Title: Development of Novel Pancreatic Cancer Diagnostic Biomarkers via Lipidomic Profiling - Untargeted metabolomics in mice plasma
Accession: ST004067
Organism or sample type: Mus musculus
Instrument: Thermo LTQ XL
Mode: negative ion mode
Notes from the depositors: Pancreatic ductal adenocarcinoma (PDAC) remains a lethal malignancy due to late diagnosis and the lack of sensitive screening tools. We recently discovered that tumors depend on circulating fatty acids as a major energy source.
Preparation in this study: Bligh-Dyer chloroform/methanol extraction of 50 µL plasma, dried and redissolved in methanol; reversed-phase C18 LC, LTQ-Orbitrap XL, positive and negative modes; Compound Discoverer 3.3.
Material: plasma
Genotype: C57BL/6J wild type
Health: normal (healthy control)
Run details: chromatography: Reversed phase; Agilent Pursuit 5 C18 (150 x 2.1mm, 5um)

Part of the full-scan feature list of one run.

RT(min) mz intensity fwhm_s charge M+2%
5.22 77.2 2.3e5 24 - -
5.23 115.3 3.5e5 17 - -
5.23 146.0 3.0e5 13 - -
5.23 77.2 2.2e5 15 - -
5.23 106.1 1.9e5 24 - -
5.26 459.3 1.7e5 2 - -
5.27 503.3 9.9e6 4 1 5
5.28 368.3 7.4e6 4 1 -
5.28 324.3 3.1e6 4 1 -
5.32 370.3 7.3e5 4 - -
5.32 505.3 7.2e5 4 1 -
5.32 115.4 2.4e5 9 - -
5.32 77.2 2.0e5 8 - -
5.33 402.3 2.0e5 2 - -
5.33 887.6 2.0e5 9 - -
5.34 311.2 1.6e5 4 - -
5.35 353.3 3.0e5 3 - -
5.36 355.3 2.2e5 7 - -
5.36 321.3 2.0e5 7 - -
5.36 397.4 1.8e5 8 - -
5.37 383.3 2.0e5 8 - -
5.42 115.3 2.9e5 3 - -
5.42 146.0 2.5e5 11 - -
5.42 77.2 2.1e5 3 - -
5.42 93.4 1.9e5 7 - -
5.42 115.4 1.7e5 6 - -
5.42 373.7 1.2e5 3 - -
5.43 473.3 1.5e5 3 - -
5.45 901.5 4.1e5 5 1 -
5.45 369.3 2.3e5 9 - -
5.45 338.3 1.8e5 3 - -
5.47 423.3 2.2e5 3 - -
5.47 877.5 2.2e5 4 - -
5.49 503.3 7.5e5 4 1 -
5.49 368.3 5.3e5 5 - -
5.49 459.3 2.2e5 3 - -
5.50 455.3 1.2e6 4 1 -
5.50 457.3 4.1e5 4 - -
5.52 439.3 1.4e6 5 1 -
5.52 337.3 3.3e5 4 - -
5.52 419.3 1.5e7 5 1 5
5.52 403.3 1.5e6 5 1 -
5.52 441.3 4.7e5 5 - -
5.53 487.3 3.2e5 6 - -
5.54 352.3 3.4e5 6 - -
5.54 115.3 2.1e5 3 - -
5.57 386.3 1.5e5 3 - -
5.57 521.3 9.8e4 2 - -
5.59 449.3 5.8e5 4 1 -
5.62 369.3 1.3e5 17 - -
5.64 445.3 2.9e6 5 1 4
5.64 481.3 2.3e5 4 - -
5.65 383.4 1.7e5 16 - -
5.65 115.4 1.4e5 10 - -
5.65 397.4 1.2e5 23 - -
5.65 411.4 1.1e5 22 - -
5.65 93.4 8.4e4 5 - -
5.65 77.2 7.7e4 9 - -
5.66 115.4 9.4e4 5 - -
5.67 425.4 8.6e4 30 - -
5.69 402.3 1.9e5 4 - -
5.69 469.3 1.4e5 5 - -
5.70 433.3 6.3e5 5 1 -
5.70 401.3 8.6e4 3 - -
5.74 419.3 3.4e5 5 1 -
5.75 299.3 6.4e4 6 - -
5.78 352.3 1.4e6 5 1 -
5.78 487.3 8.6e5 5 1 -
5.79 115.4 9.8e4 12 - -
5.79 355.3 7.4e4 6 - -
5.79 285.2 6.4e4 28 - -
5.80 473.3 6.8e5 4 1 -
5.80 169.0 1.0e5 75 - -
5.81 338.3 1.0e6 5 1 -
5.81 531.4 1.3e5 4 - -
5.82 396.3 1.1e5 4 - -
5.84 446.4 6.7e4 5 - -
5.85 115.4 6.6e4 22 - -
5.88 243.2 4.8e4 10 - -
5.89 250.1 5.0e4 3 - -
5.90 341.3 4.6e4 5 - -
5.93 398.3 1.4e5 5 - -
5.93 115.4 6.2e4 5 - -
5.93 533.3 6.0e4 3 - -
5.93 271.2 4.8e4 16 - -
5.95 729.6 2.3e5 5 1 -
5.95 719.6 2.2e5 6 1 -
5.95 778.6 6.6e4 3 - -
5.96 113.0 1.6e5 32 - -
5.96 709.6 5.9e4 3 - -
5.96 77.2 5.2e4 7 - -
5.96 139.0 5.0e4 15 - -
5.98 699.6 9.3e4 5 - -
6.00 249.0 4.3e4 10 - -
6.05 366.3 3.4e5 6 1 -
6.05 501.3 2.5e5 5 1 -
6.05 370.3 9.0e4 4 - -
6.05 415.3 7.9e4 3 - -
6.08 653.6 2.5e5 6 1 -
6.08 643.6 2.4e5 5 1 -
